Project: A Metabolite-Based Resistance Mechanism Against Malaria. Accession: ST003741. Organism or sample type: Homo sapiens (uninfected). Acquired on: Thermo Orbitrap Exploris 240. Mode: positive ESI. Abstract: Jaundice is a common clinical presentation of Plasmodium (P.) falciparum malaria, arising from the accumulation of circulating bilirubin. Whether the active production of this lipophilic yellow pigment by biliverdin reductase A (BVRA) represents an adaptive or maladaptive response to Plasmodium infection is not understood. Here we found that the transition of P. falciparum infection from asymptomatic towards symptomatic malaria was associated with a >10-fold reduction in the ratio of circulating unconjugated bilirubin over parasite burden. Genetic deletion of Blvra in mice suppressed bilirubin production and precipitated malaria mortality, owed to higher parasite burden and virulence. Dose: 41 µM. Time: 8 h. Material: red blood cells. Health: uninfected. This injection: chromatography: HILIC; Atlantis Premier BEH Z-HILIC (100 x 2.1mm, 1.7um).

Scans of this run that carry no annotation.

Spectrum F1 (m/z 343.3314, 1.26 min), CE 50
mz,intensity
54.347,91
91.607,94
95.192,100
97.264,96
137.015,98

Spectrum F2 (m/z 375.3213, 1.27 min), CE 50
mz,intensity
57.390,90
63.629,100
77.460,80
148.399,82
156.256,82
216.218,79

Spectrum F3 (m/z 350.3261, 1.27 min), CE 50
mz,intensity
57.131,87
59.349,92
63.489,98
68.714,98
82.208,96
158.685,86
207.819,100
241.135,92
278.357,90

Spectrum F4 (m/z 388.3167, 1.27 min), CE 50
mz,intensity
74.018,93
125.844,97
337.699,100
347.803,100

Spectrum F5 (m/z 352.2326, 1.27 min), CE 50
mz,intensity
63.051,87
67.054,92
238.805,98
285.323,100

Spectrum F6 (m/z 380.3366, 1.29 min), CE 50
mz,intensity
50.011,95
99.902,96
138.093,100
190.810,96

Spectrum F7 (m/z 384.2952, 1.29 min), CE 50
mz,intensity
51.810,50
55.496,56
59.049,100
64.418,60
66.287,51
69.399,65
115.546,48
153.252,47
205.843,53

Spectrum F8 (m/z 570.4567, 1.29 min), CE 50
mz,intensity
65.747,64
89.060,100
126.338,68
148.724,65

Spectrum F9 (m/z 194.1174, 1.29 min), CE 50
mz,intensity
53.935,49
107.049,64
135.044,100
194.119,82

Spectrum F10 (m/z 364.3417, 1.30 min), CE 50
mz,intensity
50.342,99
62.338,99
94.017,100
259.702,96

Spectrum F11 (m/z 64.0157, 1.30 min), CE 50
mz,intensity
44.088,83
46.611,92
48.352,84
51.712,95
54.469,85
54.697,90
55.255,84
56.071,85
56.307,100
60.461,95

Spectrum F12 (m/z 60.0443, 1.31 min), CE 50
mz,intensity
42.034,1
43.018,31
60.044,100

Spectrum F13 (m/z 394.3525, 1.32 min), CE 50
mz,intensity
51.875,79
56.423,75
64.801,89
157.979,75
348.328,75
394.350,100

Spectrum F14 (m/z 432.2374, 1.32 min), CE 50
mz,intensity
119.489,95
125.692,89
167.794,100
355.572,83
387.710,82

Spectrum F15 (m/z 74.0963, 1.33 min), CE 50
mz,intensity
46.065,10
74.096,100

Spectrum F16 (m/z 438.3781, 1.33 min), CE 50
mz,intensity
89.060,100
133.086,58
144.883,54
243.067,55
264.847,55
367.918,56

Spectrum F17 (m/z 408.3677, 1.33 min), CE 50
mz,intensity
60.995,91
114.096,95
207.854,97
259.726,100

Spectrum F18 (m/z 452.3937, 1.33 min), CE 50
mz,intensity
50.963,64
68.873,75
88.783,75
89.060,100
119.239,65
232.309,74
262.193,67
307.589,62

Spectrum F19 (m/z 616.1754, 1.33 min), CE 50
mz,intensity
120.834,37
326.959,39
402.447,41
432.316,44
498.150,81
557.161,100
616.177,96

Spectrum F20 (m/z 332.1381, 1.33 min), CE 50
mz,intensity
58.065,38
91.054,100
240.268,23

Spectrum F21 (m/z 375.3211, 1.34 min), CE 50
mz,intensity
53.432,100
58.280,86
130.590,93
166.955,82
318.726,90

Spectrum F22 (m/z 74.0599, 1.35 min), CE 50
mz,intensity
46.065,100
74.060,6

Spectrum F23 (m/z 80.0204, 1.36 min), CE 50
mz,intensity
42.034,27
62.014,70
63.998,75
64.997,47
65.001,55
80.020,100

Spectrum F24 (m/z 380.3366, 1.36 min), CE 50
mz,intensity
65.289,86
83.801,94
133.085,85
143.874,85
148.435,100
321.460,88

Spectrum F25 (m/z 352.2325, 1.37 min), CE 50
mz,intensity
51.710,97
62.804,79
66.687,88
70.207,80
84.566,83
86.612,94
309.875,100

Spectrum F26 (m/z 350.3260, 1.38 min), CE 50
mz,intensity
115.496,88
117.113,87
158.953,97
194.549,100

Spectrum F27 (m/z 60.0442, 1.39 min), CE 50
mz,intensity
43.018,39
60.044,100

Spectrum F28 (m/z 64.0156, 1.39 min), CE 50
mz,intensity
40.348,96
44.354,93
47.268,94
58.220,100
62.288,96

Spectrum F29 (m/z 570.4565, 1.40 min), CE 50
mz,intensity
89.060,100
134.035,52
175.194,48
260.943,48

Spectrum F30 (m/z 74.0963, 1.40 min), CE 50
mz,intensity
46.065,11
74.096,100

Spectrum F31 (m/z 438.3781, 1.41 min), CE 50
mz,intensity
89.060,100
91.995,31
232.961,38
333.170,38

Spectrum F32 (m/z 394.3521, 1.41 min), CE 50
mz,intensity
77.939,47
134.097,49
362.146,92
394.347,100

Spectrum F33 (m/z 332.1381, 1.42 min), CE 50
mz,intensity
58.065,40
91.054,100
240.268,25

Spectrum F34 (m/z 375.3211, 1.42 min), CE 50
mz,intensity
135.122,95
145.868,100
187.146,82
195.202,94

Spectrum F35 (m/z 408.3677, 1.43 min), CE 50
mz,intensity
55.336,83
57.641,99
108.793,93
110.658,100
125.766,93
190.775,96
332.180,95

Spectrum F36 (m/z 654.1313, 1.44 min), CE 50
mz,intensity
183.990,10
298.089,11
485.100,12
500.129,20
501.139,65
529.246,11
559.141,15
560.153,42
619.164,44
654.130,100

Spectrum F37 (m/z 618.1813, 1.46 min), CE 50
mz,intensity
205.058,8
254.166,9
471.102,8
486.123,11
500.151,18
501.141,100
560.157,48

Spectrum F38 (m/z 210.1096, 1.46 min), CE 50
mz,intensity
57.207,91
89.631,100
93.953,99
108.825,90
119.376,85
204.466,92

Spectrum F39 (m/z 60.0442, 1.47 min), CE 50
mz,intensity
42.034,1
43.018,31
60.044,100

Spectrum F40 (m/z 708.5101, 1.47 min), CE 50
mz,intensity
251.046,17
327.077,69
383.141,50
439.034,7
439.203,45
495.265,100
506.007,7
551.325,76
607.393,36

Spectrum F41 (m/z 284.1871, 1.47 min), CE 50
mz,intensity
50.931,56
54.038,57
89.060,100
101.051,58
102.012,50

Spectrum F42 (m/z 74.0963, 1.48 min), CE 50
mz,intensity
46.065,10
74.096,100

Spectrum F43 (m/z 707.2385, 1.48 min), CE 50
mz,intensity
80.657,58
112.302,47
156.498,49
217.834,55
306.816,48
616.177,100

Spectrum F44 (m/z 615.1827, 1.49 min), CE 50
mz,intensity
467.108,5
481.124,7
482.130,8
495.145,5
496.148,36
497.155,64
498.153,14
556.170,63
557.164,11
615.182,100

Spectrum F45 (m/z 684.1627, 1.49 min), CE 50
mz,intensity
73.047,22
113.068,18
218.940,21
226.973,19
383.431,20
447.538,17
498.146,21
521.142,100
594.172,53
646.387,21

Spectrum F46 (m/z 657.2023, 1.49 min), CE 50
mz,intensity
76.477,85
121.898,100
363.073,88

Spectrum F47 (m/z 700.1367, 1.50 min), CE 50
mz,intensity
78.987,47
288.899,65
340.292,53
347.315,48
471.333,52
617.179,100

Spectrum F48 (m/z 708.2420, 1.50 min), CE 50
mz,intensity
327.077,96
330.838,14
383.142,50
439.202,67
495.266,99
551.327,100
607.393,41
614.109,13

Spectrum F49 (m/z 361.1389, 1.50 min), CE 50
mz,intensity
91.054,21
164.989,21
214.074,30
229.096,26
273.089,40
285.089,43
286.095,35
287.103,31
301.119,34
361.143,100

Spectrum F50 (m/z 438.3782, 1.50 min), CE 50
mz,intensity
89.059,100
145.027,63
162.830,79
174.041,80
191.855,68
205.789,67
270.727,70

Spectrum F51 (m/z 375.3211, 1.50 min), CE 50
mz,intensity
53.101,79
74.834,85
75.646,85
85.462,100
173.811,81

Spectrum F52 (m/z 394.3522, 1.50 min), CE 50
mz,intensity
89.060,100
197.186,84

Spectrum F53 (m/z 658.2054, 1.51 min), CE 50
mz,intensity
86.810,100
164.289,86
269.910,93
579.645,94

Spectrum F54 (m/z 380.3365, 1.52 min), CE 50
mz,intensity
52.005,98
77.516,98
80.096,91
115.533,100
129.274,93

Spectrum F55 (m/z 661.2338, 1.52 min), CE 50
mz,intensity
70.913,21
483.125,24
484.127,25
485.141,37
497.140,59
498.149,96
544.155,33
557.165,83
558.162,26
616.179,100

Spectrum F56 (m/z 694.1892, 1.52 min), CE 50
mz,intensity
497.144,30
498.149,57
499.149,66
500.153,51
557.166,53
558.171,15
559.168,80
616.179,81
617.182,15
618.182,100

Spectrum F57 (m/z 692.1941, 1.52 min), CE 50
mz,intensity
495.148,62
496.155,62
555.167,74
557.162,40
614.177,100
616.174,42

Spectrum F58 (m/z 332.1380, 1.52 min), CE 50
mz,intensity
58.065,40
91.054,100
240.268,25

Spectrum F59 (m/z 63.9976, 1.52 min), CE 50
mz,intensity
40.685,100
40.995,81
59.171,78
60.106,83

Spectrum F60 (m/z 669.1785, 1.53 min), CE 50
mz,intensity
113.007,11
271.097,14
497.139,26
498.150,55
557.162,50
616.178,100
